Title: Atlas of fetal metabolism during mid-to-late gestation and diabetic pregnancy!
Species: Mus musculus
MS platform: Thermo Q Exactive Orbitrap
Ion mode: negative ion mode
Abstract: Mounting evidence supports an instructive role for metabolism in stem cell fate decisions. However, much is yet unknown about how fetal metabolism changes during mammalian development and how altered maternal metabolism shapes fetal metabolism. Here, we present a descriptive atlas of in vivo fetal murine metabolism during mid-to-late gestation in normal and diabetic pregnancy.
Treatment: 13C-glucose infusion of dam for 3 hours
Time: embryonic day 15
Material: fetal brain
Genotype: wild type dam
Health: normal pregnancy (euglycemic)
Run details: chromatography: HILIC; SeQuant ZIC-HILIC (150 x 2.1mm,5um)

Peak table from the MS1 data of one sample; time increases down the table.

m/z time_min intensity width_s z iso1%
372.877 16.75 6.3e4 14 - -
328.888 16.75 5.7e4 14 - -
312.875 16.75 5.5e4 14 - -
394.859 16.75 5.4e4 14 - -
184.894 16.75 3.2e4 76 - -
140.958 16.75 2.4e4 24 - -
230.985 16.75 1.7e4 59 - -
222.923 16.81 1.8e5 20 - -
187.933 16.81 1.4e5 20 - -
472.807 16.81 1.4e5 14 - -
554.753 16.81 1.3e5 14 - -
122.952 16.81 8.9e4 14 - -
100.988 16.81 6.6e4 27 - -
82.973 16.81 5.9e4 14 - -
204.834 16.81 4.1e4 14 - -
253.905 16.81 3.4e4 14 - -
99.005 16.81 1.8e4 27 - -
178.933 16.86 1.3e5 20 - -
182.988 16.86 1.1e5 40 - -
388.851 16.86 9.8e4 14 - -
183.029 16.86 9.6e4 65 - -
138.922 16.86 8.9e4 20 - -
426.807 16.86 8.8e4 14 - -
328.849 16.86 8.1e4 17 - -
266.913 16.86 6.6e4 20 - -
72.961 16.86 6.3e4 14 - -
384.815 16.86 6.1e4 14 - -
216.930 16.86 5.4e4 38 - -
182.903 16.86 5.0e4 27 - -
366.869 16.86 3.8e4 14 - -
94.969 16.86 2.2e4 41 - -
161.956 16.92 2.1e5 31 - -
404.825 16.92 1.7e5 17 - -
344.822 16.92 1.4e5 20 - -
244.931 16.92 1.1e5 34 - -
72.975 16.92 8.1e4 14 - -
158.949 16.92 7.1e4 34 - -
466.760 16.92 6.6e4 14 - -
306.867 16.92 5.6e4 24 - -
220.973 16.92 5.1e4 24 - -
360.835 16.92 4.9e4 24 - -
520.727 16.92 4.7e4 27 - -
602.674 16.92 4.5e4 45 - -
566.717 16.92 4.4e4 31 - -
269.880 16.92 4.4e4 20 - -
664.674 16.92 3.7e4 45 - -
204.943 16.92 3.3e4 17 - -
180.951 16.92 3.1e4 31 - -
626.718 16.92 2.7e4 45 - -
238.897 16.98 2.2e5 27 - -
480.736 16.98 2.0e5 45 - -
442.781 16.98 1.6e5 24 - -
160.925 16.98 1.1e5 20 - -
160.970 16.98 1.0e5 38 - -
580.693 16.98 8.1e4 45 - -
284.885 16.98 7.6e4 31 - -
203.907 16.98 7.5e4 31 - -
542.736 16.98 6.9e4 45 - -
116.966 16.98 6.7e4 24 - -
504.781 16.98 6.3e4 31 - -
163.935 16.98 4.2e4 17 - -
406.823 16.98 3.1e4 31 - -
182.864 16.98 3.0e4 27 - -
240.895 16.98 2.8e4 24 - -
500.746 16.98 2.3e4 45 - -
166.935 16.98 2.2e4 34 - -
118.970 16.98 2.2e4 34 - -
414.765 17.03 2.1e5 34 - -
116.926 17.03 2.1e5 34 - -
116.955 17.03 2.0e5 31 - -
496.710 17.03 1.9e5 55 - -
382.843 17.03 1.4e5 24 - -
116.974 17.03 1.3e5 27 - -
72.985 17.03 1.2e5 38 - -
285.853 17.03 1.2e5 24 - -
161.002 17.03 1.2e5 38 - -
558.711 17.03 1.2e5 52 - -
596.667 17.03 1.1e5 48 - -
72.961 17.03 1.0e5 13 - -
460.753 17.03 8.2e4 34 - -
198.978 17.03 7.8e4 27 - -
498.709 17.03 7.7e4 52 - -
182.938 17.03 7.5e4 52 - -
116.964 17.03 7.5e4 24 - -
160.943 17.03 7.4e4 34 - -
416.763 17.03 7.4e4 38 - -
198.873 17.03 7.1e4 20 - -
376.809 17.03 6.7e4 20 - -
154.893 17.03 6.3e4 17 - -
236.956 17.03 6.2e4 24 - -
154.965 17.03 6.1e4 27 - -
482.734 17.03 6.0e4 48 - -
400.789 17.03 6.0e4 24 - -
660.665 17.03 5.9e4 28 - -
560.709 17.03 5.7e4 38 1 36
119.000 17.03 5.6e4 31 - -
236.820 17.03 5.4e4 17 - -
680.648 17.03 5.4e4 45 - -
522.753 17.03 5.3e4 28 - -
618.648 17.03 5.1e4 41 - -
202.900 17.03 4.8e4 24 - -
196.925 17.03 4.8e4 31 - -
202.917 17.03 4.7e4 72 - -
182.997 17.03 4.5e4 82 - -
176.938 17.03 4.3e4 45 - -
582.691 17.03 4.2e4 41 - -
141.953 17.03 4.0e4 31 - -
179.928 17.03 3.9e4 17 - -
444.779 17.03 3.8e4 31 - -
508.732 17.03 3.8e4 28 - -
384.841 17.03 3.7e4 27 - -
238.884 17.03 3.5e4 28 - -
160.976 17.03 3.4e4 38 - -
362.795 17.03 3.4e4 17 - -
622.709 17.03 2.9e4 48 - -
140.018 17.03 2.9e4 27 - -
720.603 17.03 2.9e4 38 - -
636.620 17.03 2.8e4 41 - -
569.701 17.03 2.8e4 38 - -
139.956 17.03 2.7e4 27 - -
240.863 17.03 2.6e4 17 - -
95.974 17.03 2.5e4 31 - -
341.820 17.03 2.5e4 31 - -
324.855 17.03 2.4e4 31 - -
238.852 17.03 2.4e4 24 - -
724.612 17.03 2.4e4 31 - -
96.009 17.03 2.4e4 31 - -
756.559 17.03 2.3e4 45 - -
118.990 17.03 2.2e4 34 - -
198.943 17.03 2.2e4 17 - -
604.737 17.03 2.2e4 62 - -
125.958 17.03 1.8e4 72 - -
141.972 17.09 2.0e5 31 - -
242.894 17.09 2.0e5 24 - -
536.729 17.09 1.7e5 24 - -
520.755 17.09 1.6e5 34 - -
376.770 17.09 1.6e5 20 - -
256.869 17.09 1.6e5 20 - -
97.982 17.09 1.5e5 34 - -
115.974 17.09 1.5e5 31 - -
240.857 17.09 1.4e5 24 - -
360.861 17.09 1.4e5 24 - -
172.916 17.09 1.2e5 91 - -
400.815 17.09 1.1e5 24 - -
134.969 17.09 1.1e5 31 - -
658.667 17.09 9.7e4 45 - -
301.827 17.09 9.1e4 20 - -
98.947 17.09 9.0e4 24 - -
159.005 17.09 8.7e4 34 - -
636.684 17.09 8.5e4 24 - -
232.904 17.09 8.4e4 31 - -
476.726 17.09 8.3e4 21 - -
174.923 17.09 8.2e4 24 - -
538.727 17.09 8.1e4 24 - -
498.773 17.09 7.5e4 17 - -
100.963 17.09 6.5e4 31 - -
598.665 17.09 5.8e4 41 - -
638.683 17.09 5.6e4 17 - -
97.964 17.09 5.3e4 27 - -
432.736 17.09 5.1e4 17 - -
514.682 17.09 5.1e4 28 - -
576.682 17.09 5.0e4 21 - -
392.783 17.09 4.6e4 17 - -
159.964 17.09 4.5e4 31 - -
150.958 17.09 4.1e4 66 - -
598.729 17.09 3.8e4 24 - -
280.849 17.09 3.7e4 20 - -
115.015 17.09 3.5e4 31 - -
130.974 17.09 3.4e4 34 - -
780.604 17.09 3.3e4 31 - -
182.909 17.09 3.3e4 21 - -
796.578 17.09 3.2e4 24 - -
577.687 17.09 3.2e4 24 - -
401.783 17.09 3.2e4 24 - -
114.979 17.09 3.2e4 31 - -
219.881 17.09 3.2e4 14 - -
244.892 17.09 3.1e4 24 - -
138.990 17.09 2.9e4 21 - -
516.719 17.09 2.9e4 41 - -
712.596 17.09 2.7e4 28 - -
296.823 17.09 2.6e4 21 - -
734.578 17.09 2.5e4 41 - -
150.946 17.09 2.3e4 27 - -
138.924 17.09 2.3e4 24 - -
190.891 17.09 2.2e4 62 - -
158.936 17.09 2.2e4 83 - -
627.666 17.09 2.0e4 41 - -
742.648 17.09 1.9e4 34 - -
116.993 17.14 2.1e5 14 - -
474.729 17.14 1.7e5 24 - -
72.952 17.14 1.2e5 20 - -
160.893 17.14 1.2e5 20 - -
430.738 17.14 1.0e5 27 - -
72.975 17.14 9.9e4 24 - -
156.938 17.14 9.8e4 87 - -
194.948 17.14 9.8e4 59 - -
512.684 17.14 9.7e4 28 - -
198.829 17.14 8.6e4 20 - -
620.711 17.14 7.6e4 34 - -
154.863 17.14 7.3e4 20 - -
574.685 17.14 6.9e4 24 - -
236.763 17.14 6.9e4 20 - -
72.985 17.14 6.3e4 24 - -
612.640 17.14 6.0e4 21 - -
198.935 17.14 6.0e4 27 - -
198.895 17.14 6.0e4 27 - -
72.970 17.14 5.9e4 14 - -
340.813 17.14 5.9e4 21 - -
179.909 17.14 5.9e4 24 - -
183.031 17.14 5.8e4 14 - -
674.640 17.14 5.2e4 24 - -
696.622 17.14 5.2e4 28 - -
154.935 17.14 5.1e4 27 - -
236.899 17.14 5.1e4 24 - -
634.622 17.14 3.9e4 52 - -
198.876 17.14 3.3e4 31 - -
118.922 17.14 3.2e4 17 - -
158.910 17.14 3.1e4 38 - -
134.924 17.14 2.9e4 38 - -
628.665 17.14 2.8e4 38 - -
758.622 17.14 2.8e4 48 - -
138.985 17.14 2.7e4 27 - -
440.769 17.14 2.4e4 31 - -
527.710 17.14 2.2e4 35 - -
306.076 17.14 2.2e4 144 - -
362.859 17.21 2.9e4 21 - -
74.973 17.21 2.6e4 31 - -
500.771 17.21 2.6e4 17 - -
550.723 17.21 1.9e4 41 - -
501.744 17.21 1.8e4 41 - -
116.945 17.26 1.7e5 59 - -
116.950 17.26 6.1e4 31 - -
266.010 17.26 4.3e4 87 - -
116.967 17.26 4.3e4 28 - -
116.951 17.26 4.2e4 38 - -
559.709 17.26 2.7e4 38 - -
160.934 17.26 2.2e4 24 - -
562.712 17.26 2.1e4 27 - -
182.946 17.26 2.0e4 52 - -
608.688 17.26 1.9e4 45 - -
570.699 17.26 1.8e4 21 - -
72.975 17.32 6.6e4 25 - -
642.693 17.32 4.9e4 48 - -
182.956 17.32 4.6e4 70 - -
185.027 17.32 3.0e4 142 - -
718.603 17.32 2.8e4 52 - -
620.676 17.32 2.4e4 38 - -
620.646 17.32 2.4e4 45 - -
661.670 17.32 2.0e4 14 - -
740.585 17.32 1.8e4 21 - -
544.735 17.32 1.6e4 14 - -
448.789 17.38 2.9e4 17 - -
604.672 17.38 1.9e4 14 - -
611.692 17.38 1.7e4 21 - -
586.700 17.44 2.2e4 28 - -
702.630 17.44 2.2e4 28 - -
519.722 17.44 1.6e4 18 - -
552.676 17.44 1.6e4 28 - -
612.690 17.44 1.3e4 28 - -
116.947 17.50 6.0e4 48 - -
95.003 17.50 2.1e4 60 - -
878.498 17.50 1.5e4 28 - -
522.725 17.55 1.3e4 28 - -
94.969 17.61 2.1e4 31 - -
497.741 17.61 1.9e4 42 - -
184.953 17.61 1.5e4 28 - -
584.689 17.61 1.3e4 17 - -
554.674 17.61 1.2e4 17 - -
314.850 17.67 3.3e4 35 - -
498.737 17.67 2.1e4 56 - -
184.951 17.67 2.1e4 85 - -
567.696 17.67 1.8e4 17 - -
714.594 17.67 1.2e4 17 - -
154.061 17.67 1.2e4 60 - -
478.725 17.67 1.1e4 21 - -
470.760 17.72 1.7e4 31 - -
182.936 17.78 9.4e4 49 - -
94.969 17.78 2.2e4 39 - -
396.795 17.78 2.1e4 31 - -
514.709 17.78 1.8e4 24 - -
518.734 17.78 1.2e4 35 - -
294.851 17.84 3.0e4 28 - -
340.829 17.84 2.7e4 35 - -
336.808 17.84 2.5e4 31 - -
370.804 17.84 2.0e4 31 - -
161.944 17.84 1.5e4 31 - -
376.799 17.90 2.9e4 35 - -
380.822 17.90 2.1e4 49 - -
392.773 17.90 2.0e4 28 - -
91.030 17.90 1.6e4 266 - -
496.755 17.90 1.4e4 35 - -
354.818 17.90 1.3e4 35 - -
240.882 17.90 1.2e4 35 - -
182.981 17.90 1.2e4 21 - -
492.742 17.90 1.1e4 24 - -
254.862 17.96 6.4e4 42 - -
298.876 17.96 3.4e4 28 - -
482.761 17.96 1.7e4 31 - -
272.837 17.96 1.7e4 31 - -
270.848 17.96 1.5e4 28 - -
184.968 17.96 1.5e4 14 - -
354.830 17.96 1.4e4 35 - -
157.939 17.96 1.3e4 46 - -
278.877 18.01 4.8e4 25 - -
360.824 18.01 3.7e4 28 - -
442.768 18.01 2.5e4 28 - -
426.794 18.01 2.1e4 25 - -
184.990 18.01 2.1e4 42 - -
182.980 18.01 1.9e4 74 - -
266.892 18.01 1.8e4 31 - -
256.895 18.01 1.7e4 42 - -
222.020 18.01 1.7e4 84 - -
324.855 18.01 1.7e4 24 - -
182.943 18.01 1.2e4 28 - -
364.848 18.01 1.2e4 32 - -
454.787 18.01 1.2e4 14 - -
326.851 18.07 7.0e4 28 - -
210.925 18.07 6.3e4 39 - -
216.930 18.07 4.7e4 39 - -
222.910 18.07 3.6e4 25 - -
320.833 18.07 2.9e4 28 - -
103.998 18.07 1.9e4 332 - -
192.915 18.07 1.6e4 32 - -
256.863 18.07 1.6e4 21 - -
338.844 18.07 1.5e4 25 - -
328.849 18.07 1.4e4 32 - -
280.875 18.07 1.4e4 28 - -
408.806 18.07 1.3e4 25 - -
343.958 18.07 1.2e4 21 - -
182.896 18.14 8.0e4 14 - -
344.851 18.14 3.3e4 46 - -
366.843 18.14 2.7e4 25 - -
250.918 18.14 2.1e4 43 - -
292.874 18.14 1.7e4 46 - -
386.826 18.14 1.4e4 18 - -
196.931 18.14 1.3e4 36 - -
327.984 18.14 1.3e4 43 - -
244.905 18.19 1.2e5 46 - -
238.889 18.19 7.2e4 43 - -
270.893 18.19 6.3e4 43 - -
370.852 18.19 2.6e4 54 - -
282.903 18.19 2.3e4 39 - -
330.859 18.19 2.3e4 61 - -
304.860 18.19 2.2e4 43 - -
174.917 18.19 1.7e4 53 - -
322.871 18.19 1.7e4 36 - -
432.815 18.19 1.5e4 22 - -
352.840 18.19 1.5e4 50 - -
310.885 18.19 1.1e4 43 - -
310.877 18.25 4.6e4 64 - -
288.895 18.25 3.3e4 290 - -
240.921 18.25 1.6e4 50 - -
240.889 18.25 1.6e4 36 - -
410.822 18.25 1.3e4 43 - -
392.834 18.31 2.0e4 46 - -
178.902 18.37 1.9e4 194 - -
350.869 18.37 1.7e4 61 - -
184.895 18.44 2.3e4 63 - -
182.998 18.44 1.6e4 32 - -
328.878 18.49 2.6e4 193 - -
334.893 18.49 1.3e4 289 - -
188.938 18.55 1.5e5 302 - -
162.959 18.55 3.1e4 148 - -
94.955 18.55 1.6e4 57 - -
182.898 18.61 8.0e4 60 - -
206.949 18.61 5.7e4 302 - -
224.915 18.67 1.5e4 214 - -
376.860 18.73 2.8e4 289 - -
294.903 18.73 2.5e4 166 - -
224.947 18.73 1.2e4 272 - -
200.957 18.79 5.6e4 280 - -
312.901 18.79 1.9e4 231 - -
78.958 18.79 1.6e4 355 - -
189.958 18.79 1.2e4 273 - -
118.950 18.85 1.8e4 296 - -
342.872 18.85 1.1e4 176 - -
140.977 18.91 8.3e4 306 - -
260.923 18.97 1.5e4 190 - -
300.904 18.97 1.5e4 292 - -
154.946 19.02 2.7e4 103 - -
158.943 19.02 2.4e4 234 - -
258.947 19.02 1.4e4 265 - -
117.039 19.08 1.1e4 294 - -
336.867 19.14 2.8e4 313 - -
182.981 19.14 1.7e4 35 - -
182.944 19.14 1.2e4 126 - -
294.911 19.20 3.6e4 286 - -
266.929 19.20 1.9e4 269 - -
94.969 19.20 1.4e4 56 - -
171.959 19.20 1.2e4 313 - -
320.890 19.26 1.5e4 152 - -
182.938 19.32 7.3e4 21 - -
206.937 19.32 1.8e4 286 - -
288.886 19.32 1.5e4 193 - -
436.825 19.32 1.4e4 259 - -
118.008 19.32 1.3e4 297 - -
182.990 19.38 7.7e4 88 - -
184.988 19.38 2.7e4 70 - -
95.004 19.38 1.8e4 144 - -
182.949 19.38 1.2e4 150 - -
